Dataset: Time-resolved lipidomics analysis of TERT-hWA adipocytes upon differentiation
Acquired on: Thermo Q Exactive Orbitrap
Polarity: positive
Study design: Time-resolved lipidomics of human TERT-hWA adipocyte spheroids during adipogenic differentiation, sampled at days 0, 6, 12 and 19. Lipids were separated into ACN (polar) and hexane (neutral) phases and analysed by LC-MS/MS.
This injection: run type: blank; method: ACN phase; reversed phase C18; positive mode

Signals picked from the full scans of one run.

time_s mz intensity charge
46 300.202 1.3e7 1
46 256.176 7.8e6 1
46 344.228 7.7e6 1
46 261.112 5.0e6 -
46 283.175 4.6e6 1
46 388.254 4.4e6 -
46 432.281 3.0e6 1
46 476.307 2.2e6 1
46 300.183 2.1e6 -
46 520.333 1.2e6 -
46 344.210 1.1e6 -
46 314.181 9.4e5 -
46 564.360 8.4e5 -
46 388.236 7.4e5 -
46 327.202 7.4e5 -
46 402.234 7.2e5 1
46 608.386 5.8e5 -
46 446.261 5.3e5 -
46 301.141 3.9e5 1
46 335.126 3.3e5 -
46 556.861 2.9e5 -
46 624.848 2.7e5 -
46 692.835 2.4e5 -
46 383.204 2.1e5 -
46 379.249 2.1e5 -
46 760.823 1.9e5 -
46 770.852 1.9e5 -
46 457.278 1.5e5 -
49 318.153 1.0e7 1
49 264.145 5.4e6 1
49 272.111 4.7e6 1
49 328.197 3.4e6 -
49 284.171 3.3e6 -
49 314.218 3.0e6 -
49 270.191 2.5e6 -
49 267.144 2.5e6 -
49 358.244 2.0e6 -
49 284.207 1.6e6 1
49 402.270 1.3e6 -
49 312.202 1.2e6 -
49 268.176 1.2e6 -
49 362.159 1.1e6 -
49 298.186 1.1e6 -
49 284.188 9.0e5 -
49 254.197 7.7e5 -
49 430.914 7.7e5 -
49 372.223 7.6e5 -
49 362.927 7.5e5 -
49 254.160 6.7e5 -
49 446.297 6.6e5 -
49 328.233 6.6e5 1
49 356.228 5.9e5 -
49 498.902 5.7e5 -
49 328.213 5.7e5 -
49 294.939 5.2e5 -
49 416.250 4.7e5 -
49 566.890 4.1e5 -
49 634.877 3.6e5 -
49 430.265 3.4e5 -
49 372.259 3.3e5 -
49 453.344 3.3e5 -
49 488.873 3.0e5 -
49 298.203 2.7e5 -
49 400.255 2.4e5 -
49 702.864 2.2e5 -
49 372.240 1.7e5 -
49 460.312 1.7e5 -
49 504.338 1.4e5 -
52 251.186 3.5e6 1
52 341.229 2.2e6 1
52 273.168 1.7e6 -
52 257.223 1.4e6 -
52 267.157 1.3e6 -
52 342.213 9.5e5 -
52 309.228 7.9e5 -
52 386.239 7.1e5 -
52 326.254 5.5e5 -
52 285.168 5.2e5 -
52 312.238 5.2e5 -
52 290.233 4.6e5 -
52 282.192 4.2e5 -
52 331.210 3.5e5 -
52 326.218 3.0e5 -
52 283.152 3.0e5 -
52 262.165 2.6e5 -
52 416.286 2.4e5 -
52 296.207 2.3e5 -
52 306.228 2.3e5 -
52 257.136 2.1e5 -
52 288.217 1.9e5 -
52 260.186 1.8e5 -
52 252.181 1.7e5 -
52 309.203 1.6e5 -
52 274.202 1.5e5 -
52 312.218 1.4e5 -
52 280.212 1.4e5 -
54 252.217 3.4e6 -
54 268.212 1.5e6 -
54 322.186 1.2e6 -
54 296.244 9.5e5 -
54 299.111 9.5e5 -
54 277.129 7.3e5 -
54 292.212 5.5e5 -
54 323.218 5.0e5 -
54 269.136 4.3e5 -
54 300.142 3.7e5 -
54 264.181 2.8e5 -
54 294.155 2.8e5 -
54 288.922 2.7e5 -
54 310.223 2.2e5 -
54 278.160 2.0e5 -
54 302.159 1.8e5 -
54 251.201 1.4e5 -
54 293.173 1.4e5 -
57 353.229 9.4e5 -
57 273.254 7.3e5 -
57 251.163 1.8e5 -
57 330.191 1.5e5 -
57 400.306 1.4e5 -
60 372.066 1.5e6 -
60 374.063 1.5e6 -
60 299.270 1.3e6 -
60 262.129 8.9e5 -
60 279.094 8.9e5 1
60 376.060 5.1e5 -
60 340.212 3.8e5 -
60 300.254 2.9e5 -
60 308.171 2.8e5 -
60 384.311 2.4e5 -
60 258.207 2.3e5 -
60 298.238 1.8e5 -
60 316.249 1.8e5 -
60 358.295 1.6e5 -
60 270.207 1.6e5 -
60 304.176 1.5e5 -
60 272.222 1.5e5 -
60 277.178 1.5e5 -
60 322.259 1.5e5 -
60 332.243 1.5e5 -
60 286.238 1.4e5 -
62 327.008 2.6e6 -
62 329.005 2.3e6 -
62 331.002 7.5e5 -
62 300.217 7.4e5 -
62 257.129 6.3e5 -
62 272.186 3.5e5 -
62 255.159 3.5e5 -
62 332.280 2.8e5 -
62 266.233 2.8e5 -
62 271.188 2.6e5 -
62 311.186 2.5e5 -
62 295.154 2.1e5 -
62 360.088 2.0e5 -
62 360.311 1.7e5 -
62 330.264 1.7e5 -
62 321.243 1.7e5 -
62 277.143 1.6e5 -
62 288.254 1.6e5 -
62 302.233 1.6e5 -
62 255.196 1.6e5 -
65 318.191 3.8e6 1
65 301.165 6.7e5 -
65 323.147 5.1e5 -
65 346.223 3.8e5 -
68 360.181 3.0e5 -
68 332.150 2.6e5 -
68 280.838 1.7e5 -
70 286.202 1.5e5 -
73 342.228 2.8e5 -
73 369.191 2.3e5 -
73 328.133 2.2e5 -
73 314.233 1.7e5 -
73 269.175 1.6e5 -
76 307.248 1.9e5 -
76 324.275 1.9e5 -
76 370.259 1.6e5 1
81 354.285 5.8e6 1
81 372.136 5.7e5 1
81 382.317 5.2e5 -
81 327.078 4.3e5 1
81 253.180 3.9e5 -
81 328.249 1.5e5 -
81 325.201 1.4e5 -
84 356.243 2.7e5 1
84 323.222 2.4e5 -
84 368.280 2.2e5 -
87 320.207 5.9e6 -
87 348.238 5.8e6 -
87 325.162 8.1e5 -
87 370.202 2.0e5 1
87 325.144 1.5e5 -
87 304.300 1.4e5 -
89 322.238 6.6e6 1
89 350.269 1.6e5 -
89 378.301 1.5e5 -
89 299.162 1.4e5 -
92 294.207 7.2e6 1
92 388.212 4.6e5 1
92 277.180 4.3e5 -
92 384.275 3.5e5 1
92 339.217 3.4e5 -
92 343.154 1.9e5 -
92 360.181 1.6e5 -
94 382.259 3.8e5 1
94 354.228 1.7e5 -
94 337.201 1.5e5 -
97 267.196 3.5e6 1
97 312.254 1.5e6 1
97 313.285 2.7e5 1
97 265.217 1.4e5 -
100 358.202 1.3e7 1
100 313.144 6.8e6 1
100 335.126 2.1e6 1
100 351.100 4.5e5 -
100 330.170 1.8e5 -
100 344.186 1.7e5 -
108 485.357 2.0e5 2
110 267.172 4.9e6 1
110 312.230 1.9e6 1
110 463.343 2.8e5 2
110 368.293 1.5e5 -
113 279.159 1.3e7 1
113 324.217 1.1e7 1
113 301.141 4.5e6 1
113 383.204 7.0e5 1
113 361.222 5.4e5 1
113 378.249 4.9e5 1
113 317.115 3.2e5 -
113 441.330 2.6e5 2
113 284.870 1.6e5 -
116 406.280 1.7e6 1
116 399.251 7.0e5 -
116 259.191 3.9e5 -
116 304.249 3.6e5 -
116 273.185 3.6e5 1
116 419.317 3.3e5 2
116 820.600 2.6e5 1
116 444.309 2.3e5 -
116 318.243 1.9e5 -
118 776.574 4.0e5 1
121 732.547 6.3e5 1
124 688.521 8.7e5 1
124 570.422 1.6e5 1
127 644.495 1.3e6 1
127 414.184 2.6e5 1
127 526.396 2.3e5 1
127 322.295 2.2e5 1
129 600.469 1.6e6 1
129 482.369 2.8e5 1
129 312.253 1.6e5 -
132 438.343 2.9e5 1
132 678.479 2.8e5 1
135 556.443 2.3e6 1
135 634.453 5.7e5 1
135 434.170 2.3e5 1
135 368.280 2.0e5 -
135 340.248 1.4e5 -
137 512.416 2.7e6 1
137 590.427 8.9e5 1
137 394.317 2.5e5 1
137 422.348 1.4e5 -
140 378.322 1.4e5 -
143 468.390 2.8e6 1
143 546.401 1.6e6 1
143 448.291 8.7e5 1
143 403.233 4.9e5 1
143 425.215 3.6e5 -
145 424.364 3.1e6 1
145 502.374 2.8e6 1
145 530.406 1.5e5 1
148 486.379 5.0e5 1
148 373.238 1.5e5 1
151 458.348 3.3e6 1
151 380.337 2.4e6 1
151 408.369 5.8e5 1
151 363.311 2.9e5 1
154 414.322 2.8e6 1
154 442.353 7.6e5 1
154 319.285 2.8e5 1
154 397.295 1.7e5 1
156 336.311 1.5e6 1
156 364.342 7.5e5 1
156 368.280 2.6e5 1
156 340.249 2.5e5 1
156 314.342 2.4e5 1
156 540.412 1.5e5 -
159 370.296 1.7e6 1
159 398.327 1.1e6 1
159 320.316 5.1e5 1
159 732.548 1.5e5 1
162 343.203 2.4e6 1
162 388.262 1.9e6 1
162 360.230 2.6e5 -
162 354.301 2.5e5 1
162 331.225 2.3e5 1
162 326.269 2.2e5 1
162 496.385 2.1e5 -
162 688.521 2.1e5 1
162 284.332 1.4e5 1
164 644.495 2.5e5 1
167 452.359 2.4e5 1
170 600.469 3.5e5 1
175 556.443 5.2e5 1
175 408.230 4.5e5 1
175 408.332 2.5e5 1
178 512.417 6.4e5 1
181 414.301 1.4e5 -
183 468.390 8.0e5 1
186 414.322 3.4e5 1
186 364.306 3.1e5 -
186 604.443 1.9e5 1
189 424.364 9.5e5 1
189 530.349 2.6e5 1
191 334.332 3.4e5 1
191 289.274 2.4e5 1
191 312.363 1.5e5 1
194 380.337 9.2e5 1
194 306.301 2.8e5 1
194 560.417 2.8e5 1
194 480.158 2.7e5 1
194 463.131 1.7e5 1
194 363.311 1.6e5 -
197 508.189 3.6e5 1
197 399.395 1.6e5 1
197 376.319 1.5e5 -
202 336.311 8.0e5 1
202 516.390 3.5e5 1
202 374.303 3.1e5 1
202 319.285 2.7e5 -
205 352.321 4.9e5 1
205 397.379 3.5e5 1
207 275.258 4.8e5 1
207 320.316 4.3e5 1
207 292.285 4.2e5 1
207 297.241 2.2e5 1
210 359.222 2.3e6 1
210 404.280 7.4e5 1
210 472.364 4.7e5 1
213 315.232 8.8e5 1
218 360.311 6.9e5 1
218 332.280 2.8e5 1
221 315.253 4.6e5 1
221 337.235 2.3e5 -
223 428.338 3.7e5 1
239 544.401 1.9e6 1
239 499.343 1.8e6 1
239 521.325 3.7e5 1
239 481.332 3.5e5 1
239 384.311 2.1e5 -
242 628.500 1.7e5 1
242 378.358 1.5e5 -
245 367.227 3.2e6 1
245 584.474 2.5e5 1
247 374.269 3.5e5 -
247 402.301 2.5e5 -
253 412.285 1.5e6 1
253 540.448 3.5e5 1
253 399.395 3.3e5 1
255 389.209 3.5e5 1
255 354.337 3.2e5 1
255 376.319 3.2e5 1
255 384.254 2.4e5 -
258 496.422 4.8e5 1
258 623.453 1.6e5 2
261 554.177 6.8e5 1
261 582.208 2.8e5 1
261 601.441 1.7e5 2
264 452.395 5.8e5 1
264 579.427 1.8e5 2
266 557.414 2.1e5 2
266 256.264 1.6e5 1
269 530.385 1.6e5 -
272 408.369 5.5e5 1
272 535.401 1.9e5 2
274 504.325 3.5e5 -
274 476.293 2.1e5 -
274 459.266 2.1e5 -
274 513.388 1.9e5 2
280 364.342 4.9e5 1
280 392.374 1.9e5 1
280 491.375 1.7e5 2
282 469.362 1.5e5 2
285 431.385 1.4e6 1
285 408.309 9.0e5 1
285 424.283 1.9e5 -
288 348.348 1.9e5 1
288 303.290 1.7e5 -
288 363.253 1.6e5 1
290 393.290 2.7e5 1
290 374.222 2.0e5 -
304 406.330 1.8e5 -
304 725.521 1.8e5 2
304 384.348 1.6e5 -
306 431.385 1.1e6 1
306 408.309 6.2e5 1
309 703.509 1.6e5 2
312 681.495 2.3e5 2
315 659.482 3.0e5 2
317 448.321 1.3e6 1
317 637.469 2.3e5 2
